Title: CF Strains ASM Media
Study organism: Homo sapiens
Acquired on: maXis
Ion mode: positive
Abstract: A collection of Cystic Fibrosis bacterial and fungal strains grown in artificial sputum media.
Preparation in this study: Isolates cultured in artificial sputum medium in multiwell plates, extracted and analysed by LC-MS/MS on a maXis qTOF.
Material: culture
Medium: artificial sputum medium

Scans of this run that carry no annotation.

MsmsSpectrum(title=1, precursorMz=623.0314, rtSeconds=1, masses=np.array([225.966,226.977,247.999,264.159,269.943,307.000,311.951,330.963,349.972,371.967,391.990,393.966,413.975,415.971,457.983,476.992,477.987,540.004,541.009,558.014,620.885,623.031]), heights=np.array([16,16,28,15,19,14,18,15,21,14,16,27,22,15,22,15,65,100,20,52,15,54]))

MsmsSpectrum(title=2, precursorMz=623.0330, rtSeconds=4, masses=np.array([205.961,289.932,290.925,306.941,311.956,331.954,333.945,351.965,393.851,393.973,413.981,415.974,455.990,475.985,477.993,478.989,502.893,540.009,541.018,558.014,623.031]), heights=np.array([12,10,13,14,9,17,12,21,13,28,12,33,31,13,32,11,12,75,9,25,100]))

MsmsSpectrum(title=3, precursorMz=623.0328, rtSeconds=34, masses=np.array([113.989,125.990,248.008,266.932,268.995,289.943,329.958,373.961,413.971,436.274,455.988,457.978,475.991,476.840,477.988,479.030,494.004,496.001,540.006,541.000,558.024,623.033]), heights=np.array([14,27,18,16,19,28,18,15,14,20,19,26,25,21,65,21,17,22,88,25,27,100]))

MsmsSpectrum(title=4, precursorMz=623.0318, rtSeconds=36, masses=np.array([203.047,248.978,290.929,309.954,386.684,393.973,395.969,413.980,415.972,455.986,475.127,475.995,477.985,478.041,478.996,479.063,495.989,540.005,541.014,558.011,619.713,623.031]), heights=np.array([15,13,20,17,19,25,26,24,33,25,15,19,70,15,22,18,15,100,28,34,18,97]))

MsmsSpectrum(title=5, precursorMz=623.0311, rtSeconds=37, masses=np.array([125.992,267.995,291.938,331.961,340.333,351.966,353.961,373.959,393.970,394.970,403.942,413.980,414.963,416.955,455.991,456.984,477.985,478.987,540.007,541.016,558.015,623.030]), heights=np.array([9,9,6,11,9,12,7,6,21,9,6,19,10,7,15,12,43,19,68,6,27,100]))

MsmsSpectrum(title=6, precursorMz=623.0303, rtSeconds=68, masses=np.array([180.893,187.024,204.972,267.943,287.952,289.938,292.947,310.997,351.966,353.957,374.950,393.974,413.973,419.975,455.990,475.997,477.991,540.003,541.000,558.015,605.464,623.031]), heights=np.array([18,16,18,18,17,18,20,17,29,25,16,28,28,18,26,19,100,100,22,33,19,96]))

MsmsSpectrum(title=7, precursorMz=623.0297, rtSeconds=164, masses=np.array([82.987,125.991,138.057,269.945,289.939,350.995,352.938,353.953,358.882,391.977,393.967,395.963,413.983,436.889,457.977,475.994,477.992,528.764,540.009,558.012,559.019,623.028]), heights=np.array([17,27,17,17,24,20,24,21,20,17,26,24,43,19,17,35,33,20,79,28,30,100]))

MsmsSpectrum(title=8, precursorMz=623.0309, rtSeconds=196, masses=np.array([184.175,188.962,204.003,252.951,270.004,274.883,284.138,287.947,290.925,324.984,329.964,351.958,358.834,373.961,393.973,415.972,437.708,475.995,477.987,540.005,541.011,623.032]), heights=np.array([15,16,15,14,15,14,15,18,14,17,24,22,16,26,25,24,18,31,20,74,18,100]))

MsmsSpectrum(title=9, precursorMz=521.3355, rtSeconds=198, masses=np.array([89.057,129.100,133.087,136.083,157.100,169.132,196.122,229.003,296.910,305.042,314.967,325.041,332.941,341.001,358.148,359.138,366.883,370.196,389.978,427.089,449.261,502.277]), heights=np.array([84,72,93,71,85,71,75,76,100,72,72,68,72,65,73,91,84,100,85,79,79,69]))

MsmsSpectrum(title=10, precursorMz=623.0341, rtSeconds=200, masses=np.array([73.925,125.993,225.966,239.151,261.173,292.926,314.030,348.052,354.015,391.864,393.973,406.010,415.986,455.985,456.359,475.999,477.987,494.011,499.114,540.002,575.261,623.033]), heights=np.array([16,18,12,18,14,12,13,13,12,12,17,14,15,13,12,13,16,14,13,100,13,47]))

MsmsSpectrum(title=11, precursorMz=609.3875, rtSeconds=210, masses=np.array([89.058,129.102,133.086,173.092,177.114,178.115,183.149,211.168,252.985,274.988,292.128,306.171,309.205,393.038,394.162,414.960,464.172,471.205,498.287,499.305,514.012,584.336]), heights=np.array([33,24,100,26,50,46,30,27,30,32,24,23,27,29,28,30,27,24,56,33,23,27]))

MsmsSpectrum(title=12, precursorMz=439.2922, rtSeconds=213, masses=np.array([65.885,84.079,120.079,126.057,129.105,149.025,156.008,183.149,196.080,197.033,202.108,211.145,213.140,223.130,229.153,230.160,242.198,284.189,326.206,327.209,338.221,369.007]), heights=np.array([16,15,16,14,13,16,14,54,16,16,13,14,18,18,100,24,18,14,57,24,14,15]))

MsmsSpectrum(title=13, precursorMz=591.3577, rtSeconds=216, masses=np.array([105.130,127.089,134.085,147.116,159.064,177.111,182.023,188.143,189.022,202.133,213.065,229.876,241.071,294.124,307.142,372.097,373.102,373.142,409.136,483.228,486.060,589.348]), heights=np.array([15,16,12,17,39,15,15,14,12,13,13,12,14,17,13,100,18,16,14,13,14,12]))

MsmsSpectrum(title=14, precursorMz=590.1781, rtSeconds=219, masses=np.array([66.972,74.073,160.042,182.026,209.108,213.062,215.091,219.107,240.105,272.965,294.121,295.120,296.229,299.086,328.116,332.053,372.097,373.016,373.102,373.158,374.103,530.049]), heights=np.array([7,7,6,12,6,32,5,6,6,6,48,10,7,5,6,5,100,6,21,5,9,6]))

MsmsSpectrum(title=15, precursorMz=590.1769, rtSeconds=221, masses=np.array([87.100,102.051,114.041,125.062,159.070,161.026,181.047,187.149,213.064,240.077,242.910,257.147,294.120,298.076,331.231,333.946,342.968,344.977,372.098,375.088,404.206,406.916]), heights=np.array([18,12,17,14,13,13,15,14,14,15,13,14,22,14,15,15,14,13,100,14,13,13]))

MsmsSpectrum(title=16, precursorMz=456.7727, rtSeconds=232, masses=np.array([89.059,113.064,122.065,131.075,133.084,142.936,143.984,155.810,159.057,167.073,168.974,181.049,239.088,241.068,242.073,261.189,267.056,283.183,308.953,349.180,365.237,425.267]), heights=np.array([6,9,8,6,11,7,7,7,8,6,6,18,6,100,9,6,7,8,6,7,7,7]))

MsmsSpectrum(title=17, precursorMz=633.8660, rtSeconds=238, masses=np.array([87.046,89.058,95.051,131.073,133.087,134.089,175.096,177.112,188.099,199.094,230.111,239.146,243.119,261.129,287.146,331.175,371.227,393.209,419.230,437.234,481.261,622.349]), heights=np.array([37,61,53,37,100,33,32,75,33,39,39,48,48,47,45,37,27,38,24,51,44,33]))

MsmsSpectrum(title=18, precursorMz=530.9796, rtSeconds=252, masses=np.array([80.054,102.070,111.076,133.086,139.073,157.087,166.095,177.088,177.111,213.108,261.137,265.167,283.172,327.206,349.190,371.226,375.200,393.212,437.237,481.264,482.266,525.292]), heights=np.array([20,21,18,100,19,25,18,20,54,23,23,20,31,20,30,25,19,20,45,21,25,34]))

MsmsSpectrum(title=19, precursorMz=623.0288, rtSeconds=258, masses=np.array([123.114,124.074,133.084,177.115,224.975,227.130,233.067,313.195,332.948,383.987,393.214,393.967,400.108,413.943,415.965,437.247,475.990,477.988,481.286,540.009,558.018,623.028]), heights=np.array([51,31,65,29,28,29,39,26,30,30,45,30,31,28,27,27,67,61,27,73,75,100]))

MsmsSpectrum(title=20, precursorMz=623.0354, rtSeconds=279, masses=np.array([125.991,135.003,137.994,167.999,168.017,199.073,218.132,288.835,329.972,331.923,333.039,335.973,336.097,354.943,384.759,433.982,477.987,533.947,540.005,558.018,621.278,623.036]), heights=np.array([28,31,23,31,25,33,33,26,23,32,26,24,23,38,23,31,57,25,63,89,29,100]))

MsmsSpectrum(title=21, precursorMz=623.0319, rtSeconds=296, masses=np.array([106.064,135.003,241.074,244.869,249.991,267.931,269.002,289.946,300.887,308.971,319.152,399.934,455.991,456.989,475.989,477.990,515.136,526.039,540.003,541.006,621.030,623.040]), heights=np.array([31,24,37,25,25,29,24,27,29,28,27,27,39,24,39,63,29,26,71,26,25,100]))

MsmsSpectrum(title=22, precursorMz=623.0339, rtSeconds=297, masses=np.array([123.996,212.914,230.920,241.070,310.024,322.945,350.010,351.965,361.879,393.969,446.893,455.995,458.005,475.999,478.000,478.052,479.570,540.001,569.972,594.912,621.377,623.038]), heights=np.array([28,22,31,25,22,24,22,26,21,25,22,35,25,41,45,24,25,87,24,26,25,100]))

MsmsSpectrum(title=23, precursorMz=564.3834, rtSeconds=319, masses=np.array([101.068,140.075,314.925,318.889,332.868,337.103,339.251,346.878,353.226,370.280,395.086,414.975,433.001,464.900,469.179,472.189,483.039,501.160,503.017,511.883,562.644,564.387]), heights=np.array([94,87,85,66,74,82,88,66,59,68,65,85,91,99,59,57,82,100,75,69,69,82]))

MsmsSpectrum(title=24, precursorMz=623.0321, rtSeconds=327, masses=np.array([123.125,125.995,140.064,144.003,204.975,248.986,285.174,292.914,308.913,331.952,393.969,394.973,411.975,413.991,415.966,416.078,455.988,476.000,540.005,541.019,558.016,623.025]), heights=np.array([26,25,25,26,23,25,26,21,22,36,23,21,22,39,22,25,21,23,100,30,30,64]))

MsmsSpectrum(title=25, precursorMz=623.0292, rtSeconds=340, masses=np.array([86.096,87.991,105.978,125.996,131.859,170.074,247.939,268.194,296.807,311.944,329.953,351.956,414.234,415.974,455.992,478.973,479.996,495.978,540.008,558.020,621.415,623.033]), heights=np.array([23,22,28,26,23,21,23,23,26,27,37,25,23,22,33,31,28,25,100,34,34,85]))

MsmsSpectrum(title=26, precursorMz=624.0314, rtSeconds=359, masses=np.array([125.986,296.062,299.309,351.961,352.949,353.960,373.953,379.931,380.811,381.037,393.970,395.968,415.980,454.086,457.989,477.985,540.000,558.035,621.430,621.668,621.872,622.029]), heights=np.array([6,6,6,7,6,8,6,6,6,7,7,6,6,7,7,9,15,12,6,8,6,100]))

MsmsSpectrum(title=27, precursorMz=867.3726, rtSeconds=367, masses=np.array([107.968,135.000,135.081,176.068,243.136,248.274,437.189,438.197,440.786,452.380,452.812,453.167,453.446,454.171,454.231,454.362,455.165,456.173,813.038,860.985]), heights=np.array([4,3,4,3,4,3,16,4,4,4,3,100,4,23,3,3,14,4,3,4]))

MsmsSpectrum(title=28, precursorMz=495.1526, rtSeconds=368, masses=np.array([84.079,102.091,134.998,176.036,179.120,189.123,190.026,190.956,202.894,209.045,222.098,239.034,240.993,274.892,313.002,319.119,345.014,367.809,437.194,438.197,438.257,439.195]), heights=np.array([10,10,8,9,8,12,9,11,8,16,9,8,9,9,10,10,9,10,100,36,10,11]))

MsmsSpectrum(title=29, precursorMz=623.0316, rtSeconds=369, masses=np.array([172.988,186.964,210.115,245.115,270.985,290.923,291.944,311.959,352.939,386.391,413.976,437.193,438.191,455.975,459.848,476.001,477.990,514.157,519.992,540.010,558.004,623.029]), heights=np.array([37,38,38,37,32,38,34,34,38,33,31,63,88,44,31,39,62,34,32,100,49,47]))

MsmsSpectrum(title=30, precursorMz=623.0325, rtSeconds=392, masses=np.array([182.968,189.958,197.089,214.908,254.918,275.932,351.959,368.240,413.972,416.966,435.191,455.986,456.092,457.986,475.988,495.989,540.011,558.010,592.451,604.267,621.198,623.037]), heights=np.array([28,24,30,26,26,28,38,28,40,24,26,37,31,34,28,24,53,28,27,27,36,100]))

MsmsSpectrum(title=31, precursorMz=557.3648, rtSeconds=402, masses=np.array([134.998,164.927,208.970,242.907,249.868,252.104,272.991,281.170,299.183,299.220,300.185,316.791,331.184,337.045,342.188,380.979,384.923,445.264,465.935,480.193,495.356,557.367]), heights=np.array([9,9,9,10,10,13,9,20,49,10,28,9,12,9,8,15,14,15,11,10,8,100]))

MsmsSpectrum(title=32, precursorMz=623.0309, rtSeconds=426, masses=np.array([81.030,97.103,106.066,107.051,227.178,257.224,273.053,331.955,352.946,353.948,393.978,413.986,415.973,430.981,448.533,475.990,477.983,478.044,540.005,558.008,611.364,623.023]), heights=np.array([21,21,19,24,19,19,23,20,19,21,21,33,21,22,21,37,47,23,42,26,21,100]))

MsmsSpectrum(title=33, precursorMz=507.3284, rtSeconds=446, masses=np.array([109.097,124.115,124.943,127.040,136.053,147.054,155.070,177.159,192.016,199.095,230.106,263.140,277.185,291.079,312.890,325.271,363.196,382.187,384.187,401.247,505.325,507.329]), heights=np.array([10,33,9,8,18,9,11,8,8,7,7,14,12,9,8,10,7,9,11,7,7,100]))

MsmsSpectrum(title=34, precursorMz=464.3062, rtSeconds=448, masses=np.array([90.973,112.053,127.033,155.071,157.055,176.058,183.065,186.090,199.098,200.098,215.089,218.085,225.069,243.118,244.120,310.090,335.001,337.156,338.173,351.238,377.187,464.308]), heights=np.array([18,36,33,23,27,20,18,27,20,25,22,20,29,22,21,23,20,31,23,24,42,100]))

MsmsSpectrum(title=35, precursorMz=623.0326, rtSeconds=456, masses=np.array([164.937,230.921,245.944,291.945,294.938,313.948,331.963,332.967,356.061,371.054,393.974,394.968,395.959,413.981,416.983,430.936,455.989,457.986,477.993,540.014,558.022,623.032]), heights=np.array([30,29,29,28,34,32,39,26,28,31,26,27,27,30,31,29,32,59,47,59,63,100]))

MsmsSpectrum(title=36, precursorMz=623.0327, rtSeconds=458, masses=np.array([168.001,190.970,216.128,267.940,281.121,290.991,292.036,297.089,311.942,331.953,334.943,341.259,351.000,352.954,393.971,413.975,434.960,475.998,540.006,558.014,558.128,623.032]), heights=np.array([60,32,41,32,33,39,33,37,34,36,36,34,34,32,41,52,46,60,100,32,45,87]))

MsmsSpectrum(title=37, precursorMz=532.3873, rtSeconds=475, masses=np.array([119.115,121.062,217.079,230.875,247.198,284.202,286.310,286.838,293.199,328.188,349.177,356.281,362.988,364.721,374.973,376.241,377.924,404.270,514.364,532.393]), heights=np.array([46,39,38,34,23,19,26,36,22,31,17,30,13,15,23,28,19,34,28,100]))

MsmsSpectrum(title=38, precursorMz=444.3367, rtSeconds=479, masses=np.array([142.946,149.012,185.118,187.884,215.179,250.969,282.879,309.069,336.137,346.116,346.222,355.119,371.287,385.274,399.238,424.259,425.099,426.391,441.797,444.337]), heights=np.array([20,19,34,34,31,38,20,31,42,29,28,18,28,19,22,38,28,29,18,100]))

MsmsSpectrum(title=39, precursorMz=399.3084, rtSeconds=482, masses=np.array([80.942,109.101,183.116,212.972,234.973,256.864,267.189,269.070,274.853,282.321,302.164,311.158,315.066,315.151,341.218,343.222,351.961,354.116,399.308]), heights=np.array([11,9,11,8,7,14,6,10,19,11,10,8,9,10,8,6,15,15,100]))

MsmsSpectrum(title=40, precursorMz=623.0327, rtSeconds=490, masses=np.array([125.991,134.998,164.934,204.972,288.946,307.997,311.945,331.954,351.956,352.939,365.970,373.961,381.006,405.202,430.803,455.990,464.254,477.986,540.009,558.012,558.049,623.032]), heights=np.array([31,34,55,29,38,38,31,46,31,29,32,29,30,30,31,55,33,61,100,54,29,97]))

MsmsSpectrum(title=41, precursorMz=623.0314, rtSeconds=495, masses=np.array([111.047,111.120,125.996,164.929,184.980,201.114,202.111,205.109,300.322,399.282,414.976,416.946,455.990,457.980,475.994,477.989,496.003,525.278,540.007,540.997,619.139,623.031]), heights=np.array([32,28,30,27,29,38,35,33,34,31,31,40,27,35,52,100,30,29,74,48,39,86]))

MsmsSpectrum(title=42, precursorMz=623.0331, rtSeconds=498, masses=np.array([125.989,132.992,165.006,212.914,269.240,289.939,332.974,354.779,354.943,413.981,414.049,415.975,416.950,475.999,477.989,495.989,540.005,540.998,559.021,621.416,623.028,623.038]), heights=np.array([40,52,46,43,37,35,38,34,36,34,45,52,37,47,88,34,94,35,35,40,100,44]))

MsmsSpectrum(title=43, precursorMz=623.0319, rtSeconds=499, masses=np.array([166.924,244.931,268.943,329.345,329.973,330.952,351.952,354.943,393.972,415.974,416.966,428.829,442.947,455.978,475.991,477.986,540.004,540.058,555.973,558.013,617.962,623.029]), heights=np.array([18,21,18,18,37,21,20,22,34,30,21,22,20,24,36,27,71,19,20,46,18,100]))

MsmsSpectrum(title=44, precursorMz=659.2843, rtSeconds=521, masses=np.array([136.061,164.932,166.098,166.924,168.858,307.087,307.917,310.244,396.850,429.216,495.210,495.256,528.181,550.242,575.223,579.034,583.236,598.281,621.282,638.308,639.363,659.290]), heights=np.array([13,11,11,9,10,17,10,14,10,10,12,9,10,9,10,10,16,11,11,9,14,100]))

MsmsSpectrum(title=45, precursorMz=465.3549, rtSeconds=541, masses=np.array([117.959,205.106,225.067,245.056,263.201,277.145,291.153,295.047,309.310,311.299,348.965,353.237,381.301,393.149,395.031,396.051,423.231,424.452,428.269,436.220,463.372,465.355]), heights=np.array([39,37,29,28,39,38,36,22,28,30,27,27,30,32,31,29,36,25,44,29,32,100]))

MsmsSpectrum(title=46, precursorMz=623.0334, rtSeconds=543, masses=np.array([89.063,105.984,125.989,162.017,220.138,242.207,246.926,289.940,320.855,332.937,333.961,351.957,354.919,364.337,413.964,426.182,443.784,455.994,464.395,477.984,540.007,558.013]), heights=np.array([47,59,48,40,49,45,40,47,39,42,37,64,49,38,38,45,40,42,50,60,76,100]))

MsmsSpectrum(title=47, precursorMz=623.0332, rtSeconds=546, masses=np.array([101.063,123.039,133.083,165.113,197.112,209.079,218.140,231.858,275.905,328.268,342.122,445.704,477.981,496.861,521.975,539.293,539.985,571.986,572.024,612.322,620.364,623.033]), heights=np.array([53,30,38,44,36,31,31,36,30,41,42,39,41,40,42,39,36,35,32,46,33,100]))

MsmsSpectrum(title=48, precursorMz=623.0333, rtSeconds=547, masses=np.array([97.103,125.989,184.070,205.992,242.851,256.125,261.006,286.990,290.869,333.944,393.965,394.964,415.979,475.996,477.005,477.987,484.336,539.997,602.114,621.362,621.486,623.032]), heights=np.array([24,23,27,26,29,27,29,32,25,29,24,26,37,36,26,22,30,24,30,22,24,100]))

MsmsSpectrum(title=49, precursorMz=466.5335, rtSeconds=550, masses=np.array([111.045,162.906,184.075,202.102,230.247,242.275,256.832,258.006,270.311,270.870,427.217,447.431,462.341,464.288,466.534]), heights=np.array([8,6,7,7,8,7,7,7,8,12,7,4,5,4,100]))

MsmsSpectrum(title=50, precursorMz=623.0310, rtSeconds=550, masses=np.array([184.102,205.035,209.111,213.927,225.145,265.140,280.933,282.278,294.937,381.300,389.017,393.967,477.988,493.455,540.009,541.016,545.222,558.019,572.280,577.375,621.382,623.039]), heights=np.array([32,32,38,30,30,36,30,31,32,35,38,31,38,32,60,39,34,49,41,31,30,100]))

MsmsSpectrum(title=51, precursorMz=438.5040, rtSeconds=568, masses=np.array([102.092,111.078,164.937,171.121,179.005,188.056,209.128,215.182,223.154,231.123,237.041,243.285,257.154,270.962,273.112,306.109,323.055,335.113,347.285,376.021,408.329,438.504]), heights=np.array([15,9,17,11,7,7,10,13,8,15,13,13,12,10,9,9,10,13,14,12,9,100]))

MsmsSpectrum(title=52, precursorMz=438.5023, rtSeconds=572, masses=np.array([77.890,88.073,128.149,147.140,154.975,156.105,184.888,193.191,219.175,284.285,289.091,311.130,324.901,340.348,360.141,379.211,381.254,400.780,400.904,401.286,436.341,438.502]), heights=np.array([6,10,7,8,4,18,8,5,5,9,10,5,6,6,8,5,10,5,7,6,9,100]))

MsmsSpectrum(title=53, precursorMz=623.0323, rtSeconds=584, masses=np.array([143.103,145.997,157.118,162.903,210.000,247.993,266.952,268.960,276.143,280.198,291.958,306.944,395.217,413.984,480.323,540.004,541.000,558.023,620.354,620.455,621.436,623.027]), heights=np.array([27,29,27,29,30,27,28,26,30,32,31,31,26,26,28,100,31,32,28,41,41,77]))

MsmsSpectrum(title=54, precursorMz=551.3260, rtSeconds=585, masses=np.array([107.968,155.104,184.885,189.038,209.076,229.211,243.090,254.290,283.187,286.970,290.943,301.125,339.242,410.409,418.262,435.955,508.538,509.552,512.383,549.315,549.608,551.324]), heights=np.array([8,11,7,10,7,9,7,8,7,7,8,9,11,7,8,7,7,8,8,13,9,100]))

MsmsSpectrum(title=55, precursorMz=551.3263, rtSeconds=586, masses=np.array([111.122,135.003,175.144,186.956,212.178,270.275,277.251,293.168,298.346,321.143,324.329,332.147,340.924,373.274,401.270,415.279,485.276,494.575,498.502,517.096,549.403,551.323]), heights=np.array([7,9,9,8,9,10,9,8,7,9,8,8,8,9,9,9,8,10,8,8,7,100]))

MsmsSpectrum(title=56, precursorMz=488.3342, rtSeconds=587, masses=np.array([107.966,138.909,164.932,166.095,173.098,183.065,233.158,242.306,255.064,268.821,304.942,305.126,349.262,361.193,361.266,362.228,366.199,417.255,417.308,473.319,474.324,485.316]), heights=np.array([13,13,16,13,11,13,13,11,13,13,13,22,13,60,11,12,11,74,17,100,24,15]))

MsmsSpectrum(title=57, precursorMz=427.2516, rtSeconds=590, masses=np.array([164.985,165.982,179.000,180.005,180.980,182.995,194.993,196.975,197.012,198.987,210.991,213.007,214.987,215.988,229.004,230.005,240.108,247.012,248.063,281.068,297.069,427.252]), heights=np.array([72,21,81,31,79,24,99,24,100,39,40,64,62,23,75,21,18,22,28,23,24,26]))

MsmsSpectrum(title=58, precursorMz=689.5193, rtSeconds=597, masses=np.array([177.106,182.896,203.132,223.118,227.187,262.173,325.171,369.791,381.301,458.720,485.653,521.453,549.481,549.711,551.513,562.875,571.625,591.378,650.033,685.130,685.457,689.522]), heights=np.array([9,11,10,11,9,11,9,10,9,9,9,9,18,13,14,9,12,12,9,11,9,100]))

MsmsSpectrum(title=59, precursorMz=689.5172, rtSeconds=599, masses=np.array([117.097,135.102,171.113,190.899,203.124,204.261,242.844,244.844,246.883,289.051,304.824,359.794,362.159,403.711,427.143,461.290,474.270,533.561,550.491,550.960,686.440,689.516]), heights=np.array([11,8,9,9,7,7,9,7,9,9,7,8,7,7,7,9,8,7,8,7,12,100]))

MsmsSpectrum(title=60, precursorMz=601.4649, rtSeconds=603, masses=np.array([45.957,133.081,150.063,207.092,226.953,242.282,245.224,256.874,309.129,315.102,364.209,375.324,393.011,431.237,485.238,487.342,501.419,554.410,598.443,598.598,599.448,601.465]), heights=np.array([9,13,11,11,8,11,9,8,8,10,10,11,9,8,10,8,10,9,8,8,10,100]))
